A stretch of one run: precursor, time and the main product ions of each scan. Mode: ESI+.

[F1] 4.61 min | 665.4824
# dominant, over 50%
301.2140, 312.1558, 107.0853, 187.1461
# major, 15 to 50%
372.1785, 284.1635, 121.1019, 283.2008, 169.0998, 302.2221, 145.1027, 95.0865, 315.2295, 119.0860, 159.1156, 191.1792, 255.2130, 213.0758, 81.0712, 105.0662, 333.2136, 163.1492

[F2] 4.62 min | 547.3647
# dominant, over 50%
269.1360
# major, 15 to 50%
547.3616, 119.0853
# minor, 4 to 15%
270.1413, 277.2199
# trace, up to 4%
301.2169, 263.1325, 269.0489, 120.0871, 105.0708, 83.0481, 209.1162, 270.0925, 281.1883, 411.1674, 207.0963, 170.1113

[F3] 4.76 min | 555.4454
# dominant, over 50%
555.4403
# major, 15 to 50%
537.4261, 121.1045, 119.0858, 109.0998
# minor, 4 to 15%
117.0694, 187.1487, 81.0697, 277.2135, 145.1006, 79.0507, 131.0835, 317.2582, 95.0861, 135.1154, 520.4336, 373.3055, 287.2039, 519.4133, 107.0826, 259.2478, 219.1430

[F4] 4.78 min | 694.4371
# dominant, over 50%
694.4291
# major, 15 to 50%
312.1599, 284.1644
# minor, 4 to 15%
400.2101, 588.3694, 214.0861, 313.1628, 285.1673, 416.2077
# trace, up to 4%
242.0811, 606.3890, 328.1598, 312.1192, 283.1575, 607.3775, 314.1746, 286.1468, 300.1581, 81.0683, 228.1036, 401.2134, 215.0902

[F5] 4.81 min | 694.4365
# dominant, over 50%
694.4292
# major, 15 to 50%
312.1593
# minor, 4 to 15%
313.1624, 284.1632, 285.1705, 400.2134, 214.0888, 215.0910, 300.1604, 588.3653, 283.1523
# trace, up to 4%
399.1898, 330.1671, 606.3628, 286.1395, 302.1377, 83.0862, 309.2737, 262.1466, 111.0808, 252.1808, 242.0864

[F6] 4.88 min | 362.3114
# dominant, over 50%
284.2946
# major, 15 to 50%
79.0210
# minor, 4 to 15%
285.2998, 102.0886
# trace, up to 4%
133.1086, 116.1069, 284.2007, 89.0789, 186.1841, 83.0867, 200.1982, 186.1672, 159.1148, 81.0149

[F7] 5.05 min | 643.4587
# dominant, over 50%
643.4530
# minor, 4 to 15%
317.2051, 349.2322
# trace, up to 4%
133.0590, 95.0848, 318.2064, 109.1005, 138.1019, 466.3000, 348.1194, 155.1079, 312.0829, 255.2081, 353.1838, 236.1532, 213.1055, 282.1524, 138.0282, 350.1773, 93.0641, 485.2878, 171.1168

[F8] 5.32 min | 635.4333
# dominant, over 50%
311.1999
# minor, 4 to 15%
312.2030, 339.1956, 297.1796, 357.2071, 357.1772, 81.0689
# trace, up to 4%
340.1989, 119.0823, 311.1495, 225.1263, 618.4525, 320.2574, 93.0707, 298.1790, 358.2075, 254.1648

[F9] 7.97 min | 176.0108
# dominant, over 50%
95.0092, 116.0066
# major, 15 to 50%
86.0031, 104.0137
# minor, 4 to 15%
96.0072, 86.9911, 109.9876, 146.0078, 97.9980, 105.0147, 104.1014, 99.9171, 76.9991, 117.0054, 77.9864, 103.8763
# trace, up to 4%
125.0104, 79.0207, 104.0793, 96.0724, 136.9558, 94.9890

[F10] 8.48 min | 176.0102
# dominant, over 50%
95.0089
# major, 15 to 50%
104.0135, 95.9963, 86.9918
# minor, 4 to 15%
116.0044, 114.9969

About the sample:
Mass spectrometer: Maxis II HD Bruker q-TOF
Study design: A spectral library of natural product standards from the NIH NGC collection, analysed by untargeted LC-MS/MS in positive ionization mode. Each run is a pooled well of pure compounds from a 96-well plate, so there are no experimental groups to compare.
Run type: standard
Project: NIH NGC Natural Products 2406 Standards analyzed by untargeted LC-MS/MS in positive ionization mode - part 1
Tags: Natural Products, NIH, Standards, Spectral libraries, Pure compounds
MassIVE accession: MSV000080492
